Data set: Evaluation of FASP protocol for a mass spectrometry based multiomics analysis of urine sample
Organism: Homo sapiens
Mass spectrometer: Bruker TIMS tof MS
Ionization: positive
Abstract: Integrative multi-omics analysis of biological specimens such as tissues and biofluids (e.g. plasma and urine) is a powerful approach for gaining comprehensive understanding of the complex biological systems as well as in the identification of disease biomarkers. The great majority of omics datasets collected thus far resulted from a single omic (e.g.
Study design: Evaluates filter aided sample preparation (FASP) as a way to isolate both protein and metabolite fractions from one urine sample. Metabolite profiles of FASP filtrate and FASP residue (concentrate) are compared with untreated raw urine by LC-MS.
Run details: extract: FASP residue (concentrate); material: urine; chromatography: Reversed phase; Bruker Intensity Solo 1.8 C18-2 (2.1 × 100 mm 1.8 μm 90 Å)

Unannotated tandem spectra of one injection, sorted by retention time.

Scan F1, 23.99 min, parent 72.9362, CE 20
<pre>
55.9360|100%
62.9116|22%
66.5480|22%
</pre>

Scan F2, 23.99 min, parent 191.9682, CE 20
<pre>
55.9352|100%
103.6219|19%
129.1588|19%
154.5744|19%
</pre>

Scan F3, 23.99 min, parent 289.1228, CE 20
<pre>
132.9661|60%
174.8946|100%
182.1481|16%
193.0069|16%
200.9849|42%
224.0384|79%
247.1667|61%
249.1851|16%
</pre>

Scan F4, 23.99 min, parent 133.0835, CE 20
<pre>
41.5500|100%
47.8685|100%
114.9033|100%
119.3735|100%
</pre>

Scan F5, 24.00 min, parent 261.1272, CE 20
<pre>
55.5931|31%
60.1209|31%
70.9046|31%
76.7869|31%
92.3423|31%
98.6948|31%
157.0324|100%
180.5522|31%
197.7897|31%
231.6990|31%
240.3967|31%
248.5751|31%
</pre>

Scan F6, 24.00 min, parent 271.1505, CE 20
<pre>
110.0462|11%
150.9364|51%
167.9315|51%
183.9110|53%
188.9436|49%
193.9051|65%
254.2422|100%
</pre>

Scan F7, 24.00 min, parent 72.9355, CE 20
<pre>
55.9324|100%
</pre>

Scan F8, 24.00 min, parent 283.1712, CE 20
<pre>
41.0381|35%
43.4040|9%
45.0327|100%
45.6652|9%
46.3646|9%
53.0197|9%
55.0521|40%
58.2323|9%
86.9527|61%
94.0051|9%
133.0871|27%
139.0715|37%
209.1281|43%
247.2362|43%
</pre>

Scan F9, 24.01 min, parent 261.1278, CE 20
<pre>
43.0535|42%
67.0545|42%
131.9206|7%
131.9817|24%
144.9567|29%
214.1423|7%
248.2333|7%
261.1274|100%
</pre>

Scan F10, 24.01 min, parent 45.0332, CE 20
<pre>
44.2594|100%
</pre>

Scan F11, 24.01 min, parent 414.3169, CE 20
<pre>
53.0388|68%
71.0863|100%
89.0601|88%
153.1589|15%
183.0990|55%
306.8844|43%
312.7657|43%
365.0521|15%
408.6729|15%
</pre>

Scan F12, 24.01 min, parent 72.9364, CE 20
<pre>
44.2301|14%
47.1405|14%
56.0569|23%
57.0902|19%
61.6168|14%
72.9358|100%
</pre>

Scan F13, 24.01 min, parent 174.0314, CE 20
<pre>
69.0012|100%
76.0285|100%
140.1134|100%
155.1102|100%
</pre>

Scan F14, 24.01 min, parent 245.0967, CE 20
<pre>
52.0502|29%
163.1092|29%
220.9741|29%
245.0964|100%
</pre>

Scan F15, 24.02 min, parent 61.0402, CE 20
<pre>
40.2334|100%
</pre>

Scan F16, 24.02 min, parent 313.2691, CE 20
<pre>
43.0550|96%
55.0527|88%
55.9320|100%
61.0580|18%
71.9887|18%
130.9238|86%
132.9041|70%
149.9649|84%
150.9124|72%
183.9097|24%
212.1391|18%
225.9077|18%
240.2992|18%
</pre>

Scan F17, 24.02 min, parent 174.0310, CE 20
<pre>
79.8074|100%
111.5684|100%
113.9852|100%
</pre>

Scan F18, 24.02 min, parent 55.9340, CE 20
<pre>
42.6596|7%
44.2845|7%
55.9339|100%
</pre>

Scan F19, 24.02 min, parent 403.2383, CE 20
<pre>
95.0657|10%
135.9878|39%
162.8601|55%
334.8915|10%
348.9103|10%
403.2429|100%
</pre>

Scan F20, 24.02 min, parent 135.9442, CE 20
<pre>
60.9881|100%
103.4060|26%
104.4908|26%
104.8720|26%
121.1281|26%
</pre>

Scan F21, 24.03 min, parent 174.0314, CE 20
<pre>
48.9731|19%
53.9389|100%
67.9341|30%
82.9750|19%
130.9656|19%
</pre>

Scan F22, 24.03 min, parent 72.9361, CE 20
<pre>
49.4030|100%
</pre>

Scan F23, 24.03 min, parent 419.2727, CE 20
<pre>
109.0362|12%
154.9106|12%
298.8709|18%
320.9942|59%
344.8824|41%
359.2137|51%
406.0779|12%
419.2702|100%
</pre>

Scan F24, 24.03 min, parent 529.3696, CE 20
<pre>
51.9335|20%
107.0949|83%
177.1111|74%
207.1076|65%
303.8790|63%
343.8439|100%
364.1247|20%
377.4559|20%
400.1680|87%
411.2569|20%
449.8486|46%
</pre>

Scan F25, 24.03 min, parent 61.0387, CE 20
<pre>
42.3318|64%
43.9863|100%
57.5030|64%
</pre>

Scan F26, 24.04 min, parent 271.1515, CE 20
<pre>
45.0331|73%
45.0639|15%
55.0551|75%
111.1272|15%
146.9713|73%
212.2353|92%
233.1991|15%
247.7828|15%
254.2458|100%
</pre>

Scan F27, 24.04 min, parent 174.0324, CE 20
<pre>
97.8472|100%
100.8551|100%
103.8059|100%
136.1824|100%
</pre>

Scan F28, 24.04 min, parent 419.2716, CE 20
<pre>
41.9726|15%
59.9747|15%
61.0382|71%
94.1027|15%
176.8811|46%
281.8779|78%
293.9773|15%
311.2893|54%
311.9158|49%
312.6712|15%
313.9293|64%
322.7168|15%
333.1648|81%
419.2701|100%
</pre>

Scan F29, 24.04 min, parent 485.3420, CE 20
<pre>
45.0323|86%
53.0379|47%
57.0689|100%
121.0626|44%
177.1092|29%
214.9208|18%
263.7064|8%
283.0111|8%
299.1441|29%
318.9478|24%
359.2005|47%
367.8444|28%
375.2484|8%
485.3438|20%
</pre>

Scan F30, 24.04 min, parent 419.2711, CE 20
<pre>
132.8972|8%
172.8598|8%
189.9079|8%
221.0073|31%
231.9766|8%
259.7854|8%
323.1349|8%
324.8214|86%
339.9057|25%
401.6559|8%
419.2704|100%
</pre>

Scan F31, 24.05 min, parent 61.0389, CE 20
<pre>
57.3887|100%
</pre>

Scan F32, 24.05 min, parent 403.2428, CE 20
<pre>
98.0961|21%
117.8706|21%
152.0621|86%
183.9102|91%
201.0008|100%
256.8529|74%
278.8646|21%
338.0455|21%
367.3198|21%
</pre>

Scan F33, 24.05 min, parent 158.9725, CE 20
<pre>
45.3704|27%
56.9417|100%
62.8917|27%
63.3587|30%
93.8436|27%
105.6492|27%
</pre>

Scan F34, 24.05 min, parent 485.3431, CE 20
<pre>
41.0389|53%
43.0537|57%
73.0271|76%
147.0743|76%
157.0801|57%
164.0804|71%
167.1078|71%
236.9048|66%
315.1763|100%
358.1898|13%
359.2003|19%
360.1964|23%
421.9652|13%
441.3146|50%
</pre>

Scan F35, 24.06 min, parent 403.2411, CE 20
<pre>
64.9980|16%
119.9878|65%
164.9167|27%
241.8366|16%
312.7323|16%
362.1824|35%
403.2415|100%
</pre>

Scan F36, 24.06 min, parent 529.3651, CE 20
<pre>
45.0331|95%
46.0366|100%
146.1053|64%
147.0816|47%
160.2056|16%
275.9582|62%
291.2289|56%
315.1803|60%
348.0653|16%
348.1298|16%
349.7270|16%
360.8347|40%
374.0984|16%
379.8419|33%
</pre>

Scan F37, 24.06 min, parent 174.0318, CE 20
<pre>
40.3092|26%
42.9455|26%
55.9347|100%
72.2583|26%
87.2552|26%
96.4561|26%
115.7641|26%
161.6652|26%
</pre>

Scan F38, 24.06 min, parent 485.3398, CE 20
<pre>
45.0321|41%
57.0689|56%
71.0833|100%
149.0940|56%
285.1288|14%
291.6939|10%
326.9489|10%
360.2068|23%
427.8904|39%
431.7007|32%
</pre>

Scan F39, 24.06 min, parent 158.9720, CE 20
<pre>
47.5147|15%
55.9336|90%
56.9413|100%
64.4467|15%
70.9564|83%
74.2627|15%
103.1791|15%
136.7001|15%
</pre>

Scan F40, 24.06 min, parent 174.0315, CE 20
<pre>
65.0209|24%
107.9982|24%
113.4723|24%
145.0884|100%
</pre>

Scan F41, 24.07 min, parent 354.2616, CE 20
<pre>
45.0334|100%
46.0656|66%
46.0742|72%
74.0315|58%
121.0624|17%
220.8337|62%
311.9654|55%
344.8473|18%
</pre>

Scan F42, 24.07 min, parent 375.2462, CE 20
<pre>
143.0157|7%
188.9605|32%
368.8794|21%
375.2449|100%
</pre>

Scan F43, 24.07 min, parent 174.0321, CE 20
<pre>
41.6808|30%
53.0838|30%
116.0789|30%
128.8942|100%
</pre>

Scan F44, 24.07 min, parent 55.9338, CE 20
<pre>
55.5593|36%
55.9342|100%
</pre>

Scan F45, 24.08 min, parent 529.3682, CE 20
<pre>
53.0382|100%
121.0659|88%
133.0839|56%
165.0882|74%
232.0484|18%
297.8382|18%
324.8832|18%
403.2290|72%
405.2301|50%
408.7142|18%
410.0212|18%
449.8709|60%
504.5894|18%
</pre>

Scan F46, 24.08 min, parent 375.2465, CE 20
<pre>
59.9844|3%
61.0359|3%
71.0885|13%
98.9448|3%
105.1393|3%
154.0667|3%
272.8142|10%
273.3125|3%
289.8633|3%
315.8500|10%
363.2824|3%
375.2459|100%
</pre>

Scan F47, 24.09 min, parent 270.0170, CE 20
<pre>
55.9347|40%
56.9644|51%
73.0703|53%
86.0587|75%
120.0356|16%
131.0836|29%
132.9010|35%
151.9150|64%
166.9533|93%
176.9334|73%
193.0378|100%
242.2454|64%
</pre>

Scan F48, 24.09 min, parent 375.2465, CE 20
<pre>
226.9626|4%
267.8677|4%
284.2620|10%
375.2483|100%
</pre>

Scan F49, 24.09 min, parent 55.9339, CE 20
<pre>
55.6400|50%
55.9330|72%
55.9389|100%
</pre>

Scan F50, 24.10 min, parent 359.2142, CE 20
<pre>
125.9459|18%
149.9047|94%
165.0359|18%
175.0031|18%
176.0025|24%
193.2187|18%
253.8639|69%
264.7232|18%
266.9120|69%
280.9048|51%
285.2847|86%
300.9406|84%
314.9926|100%
357.1547|39%
</pre>

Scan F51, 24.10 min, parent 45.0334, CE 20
<pre>
41.9420|100%
</pre>

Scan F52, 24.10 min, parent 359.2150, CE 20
<pre>
84.0811|23%
148.9228|92%
221.9880|51%
230.8243|90%
254.9464|100%
294.9645|23%
295.7586|23%
307.1595|23%
352.0823|23%
</pre>

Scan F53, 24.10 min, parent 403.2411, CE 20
<pre>
69.0979|13%
204.1307|13%
224.8550|57%
289.2910|13%
310.8950|13%
349.3449|13%
355.0851|13%
374.8922|13%
385.7425|13%
403.2406|100%
</pre>

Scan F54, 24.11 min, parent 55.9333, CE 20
<pre>
54.8829|7%
55.9336|100%
</pre>

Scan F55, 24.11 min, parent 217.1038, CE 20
<pre>
53.9415|57%
55.9147|15%
55.9454|43%
56.9414|66%
100.9673|89%
114.9855|85%
158.9725|100%
176.9831|33%
</pre>

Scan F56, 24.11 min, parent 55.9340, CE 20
<pre>
55.9335|100%
</pre>

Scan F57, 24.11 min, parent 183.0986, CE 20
<pre>
40.7335|23%
47.0866|23%
52.9442|23%
74.7185|23%
132.9011|100%
175.0530|23%
</pre>

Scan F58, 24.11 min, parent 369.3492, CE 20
<pre>
43.0549|72%
58.9820|19%
143.1360|19%
165.0884|21%
166.8988|79%
188.9820|19%
220.9180|100%
259.2406|62%
264.9408|49%
340.1989|19%
</pre>

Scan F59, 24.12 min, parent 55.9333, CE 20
<pre>
55.9076|7%
55.9334|100%
</pre>

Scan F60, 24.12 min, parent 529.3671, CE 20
<pre>
46.0647|56%
152.8595|12%
165.0885|100%
177.1115|55%
232.1299|12%
245.7878|12%
247.2037|71%
261.0028|12%
283.9268|12%
407.9296|37%
467.9585|45%
</pre>

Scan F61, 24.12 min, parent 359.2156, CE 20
<pre>
43.9243|18%
133.9103|96%
193.9962|36%
221.8956|18%
299.0985|100%
359.2112|36%
</pre>

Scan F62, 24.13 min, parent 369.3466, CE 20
<pre>
44.0120|65%
44.0568|63%
45.0340|100%
57.0693|56%
61.0390|77%
71.0836|31%
89.0599|62%
121.0646|39%
161.1537|34%
179.1760|70%
187.9442|17%
227.1288|43%
256.9285|31%
284.0067|20%
</pre>

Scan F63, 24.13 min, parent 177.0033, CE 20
<pre>
47.9098|100%
85.5866|100%
112.3100|100%
</pre>

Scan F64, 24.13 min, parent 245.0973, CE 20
<pre>
42.0378|24%
44.0495|89%
48.0623|24%
72.0798|100%
</pre>

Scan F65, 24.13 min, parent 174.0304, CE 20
<pre>
46.7335|100%
54.8002|100%
63.6894|100%
138.6845|100%
</pre>

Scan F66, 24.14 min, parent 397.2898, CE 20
<pre>
42.9084|14%
43.0528|94%
45.0335|100%
46.0665|58%
72.0888|66%
132.0867|14%
136.0615|58%
167.9390|16%
168.9247|28%
218.9042|14%
232.0251|56%
232.2616|14%
237.1326|14%
314.3437|14%
</pre>

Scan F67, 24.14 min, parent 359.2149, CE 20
<pre>
71.0847|30%
92.0194|7%
165.8672|32%
221.1002|7%
249.2546|7%
284.8597|7%
299.2935|28%
341.9696|7%
359.2141|100%
</pre>

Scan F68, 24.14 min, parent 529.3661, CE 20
<pre>
61.9751|25%
89.0274|81%
134.0249|94%
222.9410|25%
291.2328|89%
294.7871|100%
340.8026|86%
443.0466|25%
458.3819|25%
</pre>

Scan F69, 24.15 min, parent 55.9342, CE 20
<pre>
55.9342|100%
</pre>

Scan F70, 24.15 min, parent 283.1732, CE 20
<pre>
44.0126|64%
44.0576|72%
45.0325|54%
45.0441|78%
55.0529|60%
66.1511|12%
86.0966|42%
97.1011|36%
98.0059|12%
120.9538|100%
146.7197|12%
202.0565|12%
226.2102|56%
265.2553|42%
</pre>

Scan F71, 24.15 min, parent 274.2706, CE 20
<pre>
44.0576|39%
45.0324|43%
70.9570|69%
214.0020|10%
233.9485|9%
274.2684|100%
</pre>

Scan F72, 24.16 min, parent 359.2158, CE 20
<pre>
128.0603|100%
148.8962|85%
204.9913|81%
244.8378|60%
</pre>

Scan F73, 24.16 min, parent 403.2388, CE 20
<pre>
280.7418|15%
281.8414|50%
326.1366|15%
351.3572|15%
361.1765|15%
371.1130|15%
403.2383|100%
</pre>

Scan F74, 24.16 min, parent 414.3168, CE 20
<pre>
45.0332|64%
55.9499|12%
71.0879|53%
106.9652|47%
206.1296|12%
213.9206|24%
217.8942|83%
227.1242|49%
243.8893|28%
271.1522|100%
273.9760|31%
292.2305|40%
314.8535|47%
337.8811|60%
</pre>

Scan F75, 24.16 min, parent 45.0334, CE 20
<pre>
44.9784|100%
</pre>

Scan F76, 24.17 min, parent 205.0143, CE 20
<pre>
56.9418|100%
69.0694|94%
80.1701|29%
84.7714|29%
178.8834|29%
191.7360|29%
</pre>

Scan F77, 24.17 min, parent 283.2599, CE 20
<pre>
41.0438|31%
44.0131|43%
45.0328|100%
53.0015|40%
55.0533|35%
82.0726|7%
83.0497|43%
118.9802|20%
128.1052|47%
139.0105|8%
266.9835|7%
</pre>

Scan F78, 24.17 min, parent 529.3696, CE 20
<pre>
67.0773|15%
99.0731|15%
134.8905|15%
147.0780|100%
247.2014|73%
261.0529|68%
291.2249|85%
296.3482|15%
305.8588|44%
309.1489|47%
346.8047|66%
368.1457|15%
373.7614|58%
407.7872|32%
</pre>

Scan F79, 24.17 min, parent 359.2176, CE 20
<pre>
45.0335|96%
115.9656|67%
176.1569|17%
192.9980|54%
205.1536|71%
263.2342|83%
301.0662|100%
359.2166|77%
</pre>

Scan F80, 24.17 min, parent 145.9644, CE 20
<pre>
57.3887|100%
58.0717|100%
69.2063|100%
71.0662|100%
72.6128|100%
109.7694|100%
110.9351|100%
131.6103|100%
142.2311|100%
144.4025|100%
</pre>

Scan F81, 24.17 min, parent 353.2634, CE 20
<pre>
43.0611|100%
44.0150|12%
45.0323|45%
57.0691|64%
61.0394|54%
71.9780|12%
92.0569|43%
127.9522|42%
174.8077|12%
204.0627|29%
215.1924|12%
245.8864|12%
284.7887|36%
323.3214|12%
</pre>

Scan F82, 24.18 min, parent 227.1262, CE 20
<pre>
43.0570|100%
51.0359|98%
120.1234|18%
128.9267|18%
</pre>

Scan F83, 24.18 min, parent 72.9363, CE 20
<pre>
42.7911|6%
51.4589|6%
55.9337|100%
58.9904|6%
72.9360|21%
</pre>

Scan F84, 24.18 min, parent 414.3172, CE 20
<pre>
45.0334|100%
71.0424|7%
163.0269|36%
184.2072|7%
209.1188|27%
248.1590|7%
310.9059|34%
317.0442|7%
352.0587|7%
359.7516|10%
402.1489|10%
</pre>

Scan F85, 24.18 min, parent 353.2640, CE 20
<pre>
44.0565|100%
89.0595|79%
133.0861|53%
145.9606|49%
167.1587|13%
207.7983|13%
235.9722|38%
245.0983|13%
270.7772|13%
</pre>

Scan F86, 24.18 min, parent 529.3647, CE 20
<pre>
45.0332|100%
94.0905|13%
107.0464|13%
133.0060|13%
134.0865|83%
165.0867|94%
209.1122|69%
302.2431|13%
381.7691|29%
403.2245|74%
438.8645|36%
484.5412|13%
503.7530|13%
</pre>

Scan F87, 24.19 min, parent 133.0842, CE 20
<pre>
52.5811|22%
53.9299|22%
62.7596|22%
72.9362|100%
91.1170|22%
</pre>

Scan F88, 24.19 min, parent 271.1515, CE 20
<pre>
41.0377|100%
42.9228|13%
56.0560|97%
100.0761|37%
149.1283|13%
198.9630|13%
209.1781|13%
212.2351|41%
</pre>

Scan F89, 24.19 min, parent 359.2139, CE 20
<pre>
61.0397|84%
65.9697|16%
78.0675|16%
166.9330|48%
298.0546|100%
356.4369|16%
359.2167|53%
</pre>

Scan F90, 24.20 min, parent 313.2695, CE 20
<pre>
41.0398|76%
45.0353|51%
57.0695|27%
73.0271|100%
138.1815|13%
175.0277|44%
213.0036|45%
213.8917|13%
226.9648|45%
294.1876|13%
313.2734|100%
</pre>

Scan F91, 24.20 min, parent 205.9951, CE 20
<pre>
62.4139|16%
145.2309|16%
147.0228|100%
159.9993|70%
</pre>
